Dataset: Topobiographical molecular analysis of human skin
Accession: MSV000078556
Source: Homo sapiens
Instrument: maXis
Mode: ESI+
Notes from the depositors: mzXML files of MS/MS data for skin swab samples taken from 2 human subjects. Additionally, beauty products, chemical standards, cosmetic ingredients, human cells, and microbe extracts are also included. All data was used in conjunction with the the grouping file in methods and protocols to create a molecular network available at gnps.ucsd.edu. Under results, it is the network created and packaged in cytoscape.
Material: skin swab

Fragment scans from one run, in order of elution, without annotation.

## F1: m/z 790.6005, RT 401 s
[111.043] 80
[149.093] 33
[156.075] 38
[175.088] 35
[177.091] 83
[267.180] 35
[271.256] 41
[273.168] 56
[283.262] 56
[315.291] 35
[315.327] 42
[317.179] 33
[384.143] 36
[401.223] 86
[473.267] 36
[499.353] 35
[528.324] 38
[595.335] 33
[601.319] 42
[673.378] 41
[676.391] 33
[729.344] 39
[741.263] 39
[773.563] 100
[774.568] 67
[777.402] 39
[783.004] 33
[783.508] 42

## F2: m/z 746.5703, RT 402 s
[113.130] 5
[117.087] 6
[133.083] 7
[175.094] 7
[177.109] 5
[221.137] 5
[222.139] 7
[223.133] 5
[245.140] 6
[246.150] 5
[277.102] 6
[294.216] 6
[311.290] 6
[325.203] 7
[348.245] 5
[349.200] 5
[359.232] 5
[368.081] 7
[371.230] 5
[440.817] 5
[577.048] 5
[661.744] 7
[685.501] 7
[705.049] 5
[729.534] 26
[730.518] 9
[741.956] 6
[746.561] 100

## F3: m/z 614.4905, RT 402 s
[105.070] 8
[163.110] 6
[177.112] 10
[196.173] 6
[221.134] 6
[227.244] 7
[239.154] 6
[248.025] 6
[255.227] 10
[283.261] 9
[297.228] 10
[311.257] 6
[313.170] 7
[325.190] 10
[326.200] 6
[338.114] 6
[358.234] 6
[359.711] 6
[371.229] 7
[415.256] 19
[416.256] 9
[424.078] 6
[453.708] 6
[512.505] 6
[597.455] 48
[598.460] 21
[612.021] 6
[614.484] 100

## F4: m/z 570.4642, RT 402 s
[133.086] 22
[167.038] 7
[177.112] 14
[196.092] 8
[202.076] 7
[221.138] 10
[240.151] 7
[255.230] 12
[271.261] 7
[299.251] 7
[315.291] 7
[325.200] 9
[371.229] 34
[372.227] 9
[409.261] 7
[424.228] 8
[448.199] 8
[451.315] 7
[459.294] 8
[464.764] 8
[528.242] 9
[532.381] 14
[538.850] 7
[539.487] 7
[551.873] 8
[553.431] 32
[554.432] 11
[570.458] 100

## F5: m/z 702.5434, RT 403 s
[204.138] 4
[221.139] 6
[224.147] 5
[239.129] 4
[257.134] 4
[264.920] 5
[283.181] 4
[283.257] 6
[310.193] 4
[422.303] 5
[424.200] 4
[427.795] 4
[503.309] 10
[525.312] 5
[538.702] 4
[556.868] 4
[583.715] 4
[617.359] 4
[627.274] 4
[649.359] 4
[656.039] 4
[663.418] 4
[685.506] 14
[686.209] 5
[686.510] 5
[690.752] 4
[698.765] 4
[702.535] 100

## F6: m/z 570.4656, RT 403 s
[117.093] 12
[133.082] 29
[177.111] 30
[178.119] 11
[183.207] 17
[190.111] 10
[195.036] 11
[195.127] 11
[221.134] 13
[226.107] 10
[239.144] 14
[255.232] 21
[271.261] 14
[276.833] 11
[281.157] 10
[283.263] 25
[315.297] 14
[339.281] 11
[359.312] 19
[365.279] 10
[371.227] 33
[415.333] 10
[512.797] 12
[526.753] 12
[537.005] 11
[553.431] 100
[554.433] 61
[563.819] 11

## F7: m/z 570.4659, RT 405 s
[133.085] 10
[173.082] 5
[177.112] 14
[183.206] 8
[195.133] 4
[221.136] 6
[227.233] 6
[239.147] 6
[265.164] 9
[271.263] 6
[272.263] 7
[283.169] 6
[283.263] 9
[311.295] 5
[315.289] 14
[316.297] 5
[335.130] 4
[337.108] 5
[371.228] 20
[372.226] 12
[459.098] 6
[465.375] 7
[509.406] 7
[527.990] 8
[553.428] 85
[554.436] 28
[555.431] 14
[570.459] 100

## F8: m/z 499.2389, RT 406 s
[105.033] 20
[123.046] 3
[177.091] 100
[178.094] 14
[377.194] 14
[378.202] 5

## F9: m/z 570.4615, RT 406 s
[100.041] 8
[114.135] 6
[133.088] 19
[177.113] 9
[183.213] 7
[197.012] 6
[255.226] 8
[257.076] 7
[259.255] 9
[265.167] 6
[280.807] 9
[283.263] 11
[315.295] 11
[326.197] 6
[371.228] 28
[371.410] 8
[397.300] 7
[448.384] 6
[465.369] 7
[482.276] 7
[519.006] 6
[521.596] 9
[533.431] 7
[553.433] 44
[554.431] 15
[567.340] 7
[568.328] 8
[570.454] 100

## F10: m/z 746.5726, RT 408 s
[109.102] 6
[110.099] 7
[111.086] 6
[117.089] 6
[175.093] 8
[177.083] 6
[177.112] 13
[221.139] 6
[242.281] 6
[283.263] 34
[284.270] 17
[305.164] 6
[315.174] 6
[327.191] 11
[385.055] 7
[521.217] 6
[525.297] 6
[532.334] 8
[564.726] 6
[617.700] 6
[641.474] 6
[729.532] 11
[738.992] 18
[739.469] 6
[739.516] 8
[741.461] 14
[742.442] 7
[746.562] 100

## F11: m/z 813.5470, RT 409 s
[99.043] 7
[122.067] 10
[131.066] 12
[133.086] 21
[139.079] 7
[177.112] 17
[181.092] 8
[243.132] 9
[255.235] 11
[283.261] 100
[284.265] 25
[285.270] 8
[306.158] 8
[307.273] 8
[419.244] 9
[437.268] 9
[443.799] 8
[528.310] 8
[632.198] 8
[663.341] 8
[707.421] 8
[765.470] 8
[774.487] 10
[774.966] 12
[805.020] 11
[805.493] 8
[807.486] 10
[813.537] 69

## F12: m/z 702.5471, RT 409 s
[117.089] 23
[133.085] 22
[177.110] 21
[188.042] 20
[207.049] 19
[221.141] 21
[233.120] 19
[261.134] 19
[265.166] 20
[271.261] 20
[283.164] 19
[283.260] 100
[305.157] 19
[347.149] 24
[351.754] 19
[371.227] 23
[372.323] 31
[455.243] 21
[480.824] 22
[513.351] 19
[597.068] 21
[599.295] 19
[610.016] 22
[612.046] 22
[685.506] 56
[694.956] 56
[695.454] 33
[697.945] 32

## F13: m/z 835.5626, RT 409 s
[97.102] 10
[109.098] 9
[131.069] 9
[133.084] 24
[134.091] 11
[149.023] 9
[177.109] 14
[221.139] 11
[228.117] 9
[283.261] 100
[284.267] 40
[305.154] 13
[349.190] 9
[451.201] 9
[481.267] 9
[482.254] 17
[518.137] 9
[616.278] 9
[663.812] 9
[664.396] 11
[676.271] 9
[771.430] 11
[796.982] 12
[802.441] 9
[809.007] 12
[823.010] 10
[830.504] 9
[833.412] 9

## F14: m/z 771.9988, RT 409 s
[133.087] 12
[151.140] 8
[173.095] 7
[177.113] 12
[183.080] 7
[188.105] 8
[239.151] 12
[270.146] 7
[283.263] 100
[284.263] 41
[285.178] 8
[285.263] 15
[288.144] 11
[382.196] 10
[437.239] 12
[438.233] 9
[652.733] 8
[676.070] 9
[684.882] 8
[726.704] 8
[753.542] 8
[760.998] 13
[763.478] 16
[763.987] 8
[768.925] 11
[769.438] 10
[769.512] 69
[770.007] 88

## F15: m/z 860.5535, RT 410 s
[95.089] 7
[116.080] 6
[133.088] 17
[156.075] 7
[157.090] 7
[174.994] 7
[175.094] 7
[200.111] 6
[283.262] 100
[284.266] 27
[284.316] 13
[331.179] 7
[431.005] 7
[525.287] 8
[569.312] 8
[752.946] 7
[769.949] 7
[772.859] 7
[774.471] 11
[796.475] 9
[807.535] 8
[812.073] 7
[835.439] 7
[853.174] 7
[857.562] 33
[858.064] 37
[858.564] 17
[860.545] 53

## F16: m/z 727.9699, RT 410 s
[131.066] 9
[133.084] 8
[134.084] 8
[135.091] 8
[136.912] 8
[213.106] 8
[244.122] 8
[256.237] 13
[277.134] 8
[283.262] 100
[284.268] 23
[288.154] 9
[311.690] 9
[325.171] 11
[331.184] 8
[337.094] 9
[413.204] 8
[514.302] 9
[653.322] 8
[686.917] 8
[716.973] 10
[717.463] 8
[717.973] 8
[719.945] 14
[725.485] 32
[725.617] 12
[725.980] 30
[727.961] 59

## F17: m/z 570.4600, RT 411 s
[113.135] 4
[133.086] 9
[177.112] 15
[183.212] 8
[221.139] 8
[271.257] 5
[283.179] 6
[283.264] 5
[284.185] 4
[294.872] 4
[316.280] 5
[321.852] 5
[327.197] 6
[353.218] 4
[359.303] 4
[371.223] 22
[524.023] 4
[528.987] 4
[536.996] 5
[537.494] 7
[553.430] 53
[554.437] 14
[556.438] 5
[557.319] 6
[567.342] 5
[567.999] 7
[568.350] 5
[570.458] 100

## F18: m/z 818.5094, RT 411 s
[121.068] 10
[135.071] 10
[155.066] 10
[179.126] 10
[233.077] 10
[243.112] 10
[255.234] 21
[256.234] 12
[283.262] 100
[284.269] 29
[285.272] 11
[380.176] 11
[382.190] 20
[437.205] 10
[499.357] 11
[644.984] 12
[647.324] 11
[695.516] 11
[774.485] 14
[774.970] 10
[793.965] 17
[803.489] 10
[807.995] 12
[814.534] 21
[815.483] 17
[816.011] 82
[816.513] 91
[816.941] 12

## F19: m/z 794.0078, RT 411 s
[89.061] 5
[95.052] 6
[109.101] 5
[111.042] 6
[124.119] 6
[131.066] 9
[133.085] 20
[135.080] 5
[250.067] 6
[283.261] 100
[284.267] 17
[309.269] 5
[355.279] 6
[463.253] 9
[499.286] 6
[514.287] 6
[697.368] 6
[752.955] 11
[759.398] 6
[783.006] 10
[783.508] 8
[784.515] 6
[785.475] 7
[790.586] 8
[791.524] 61
[792.025] 42
[792.239] 6
[793.999] 69

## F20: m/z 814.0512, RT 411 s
[109.102] 5
[113.059] 6
[131.076] 5
[133.084] 9
[137.060] 7
[155.065] 6
[177.105] 9
[184.070] 11
[199.096] 6
[283.263] 100
[284.267] 18
[305.157] 7
[307.186] 10
[327.297] 7
[419.211] 9
[423.202] 5
[437.238] 5
[525.291] 7
[527.319] 6
[569.324] 6
[608.725] 6
[775.477] 8
[775.885] 6
[793.220] 7
[804.188] 6
[805.022] 14
[805.489] 6
[805.530] 10

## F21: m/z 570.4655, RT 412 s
[113.129] 26
[133.086] 34
[139.048] 28
[174.991] 26
[183.211] 34
[221.136] 26
[229.931] 26
[261.221] 23
[265.166] 25
[267.183] 25
[309.185] 26
[327.207] 24
[335.108] 24
[341.945] 26
[371.226] 88
[372.224] 69
[443.329] 25
[461.320] 35
[481.277] 26
[504.247] 33
[528.004] 26
[528.996] 36
[538.020] 30
[539.487] 24
[550.314] 29
[553.426] 100
[554.431] 100
[567.993] 30

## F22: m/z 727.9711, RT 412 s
[107.087] 6
[113.062] 6
[119.050] 7
[121.103] 6
[133.083] 11
[177.111] 6
[202.025] 6
[221.145] 7
[239.154] 6
[251.128] 7
[254.143] 6
[256.241] 6
[261.136] 6
[283.264] 100
[285.271] 10
[334.817] 6
[339.344] 6
[376.223] 6
[427.285] 8
[455.339] 7
[525.276] 6
[612.036] 7
[625.308] 6
[719.438] 11
[719.952] 6
[725.113] 7
[725.487] 36
[725.984] 39

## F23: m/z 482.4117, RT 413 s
[127.151] 6
[133.086] 18
[133.107] 8
[161.102] 6
[177.112] 25
[178.123] 6
[183.210] 10
[183.999] 7
[198.130] 6
[201.133] 7
[225.217] 6
[239.146] 6
[271.259] 7
[283.174] 100
[284.178] 25
[315.288] 6
[321.172] 7
[376.188] 9
[399.161] 6
[399.306] 10
[400.311] 18
[407.329] 7
[422.830] 6
[465.377] 99
[466.383] 32
[467.379] 6
[467.499] 6
[480.221] 8

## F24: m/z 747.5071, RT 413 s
[133.085] 13
[134.088] 7
[195.122] 8
[227.196] 7
[277.220] 10
[279.227] 7
[283.262] 100
[284.262] 8
[287.150] 14
[305.168] 8
[353.224] 10
[357.286] 7
[415.256] 8
[437.236] 7
[480.663] 8
[515.791] 7
[557.168] 7
[623.426] 10
[632.713] 7
[635.041] 8
[712.884] 8
[729.526] 16
[738.985] 18
[739.473] 8
[739.979] 8
[741.973] 8
[745.489] 12
[747.500] 47

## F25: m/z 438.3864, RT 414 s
[113.139] 7
[131.073] 7
[133.086] 37
[134.089] 7
[135.119] 7
[137.135] 8
[143.065] 9
[177.111] 13
[183.209] 13
[184.995] 8
[195.118] 13
[215.146] 7
[221.133] 7
[227.232] 7
[239.148] 100
[240.156] 12
[240.934] 7
[289.279] 7
[315.289] 7
[332.852] 7
[353.168] 8
[398.248] 9
[415.175] 7
[419.395] 7
[421.237] 10
[421.349] 100
[422.353] 30
[438.381] 11

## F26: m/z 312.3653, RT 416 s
[95.087] 96
[105.037] 85
[107.083] 77
[112.075] 85
[116.058] 73
[121.100] 62
[149.064] 65
[149.132] 85
[161.097] 81
[194.989] 81
[205.182] 81
[244.247] 73
[246.986] 92
[283.907] 100
[293.235] 85
[297.253] 77
[302.880] 73

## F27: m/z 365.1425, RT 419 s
[103.036] 61
[107.969] 50
[173.008] 61
[201.147] 61
[229.064] 50
[243.102] 100
[256.927] 50
[280.098] 55
[302.057] 50
[335.159] 50
[339.167] 37

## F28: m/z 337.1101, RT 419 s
[135.001] 83
[135.114] 79
[149.096] 100
[158.957] 79
[287.870] 100
[295.674] 100
[296.047] 83
[303.305] 79
[319.261] 87
[335.179] 67
[335.230] 92

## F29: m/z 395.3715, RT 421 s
[95.088] 8
[97.104] 9
[105.072] 8
[107.068] 11
[119.086] 14
[127.149] 14
[133.085] 36
[144.091] 9
[147.121] 10
[151.093] 13
[159.117] 11
[177.108] 22
[178.090] 7
[185.117] 8
[195.121] 57
[213.161] 7
[215.052] 9
[227.178] 10
[257.108] 9
[273.257] 7
[285.269] 7
[315.289] 9
[350.863] 8
[353.288] 10
[370.901] 8
[377.325] 100
[378.326] 34
[379.337] 9

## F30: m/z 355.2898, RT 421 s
[131.089] 78
[153.099] 70
[205.174] 70
[220.943] 74
[220.991] 81
[257.226] 74
[295.285] 74
[309.682] 100
[321.228] 93
[331.310] 59
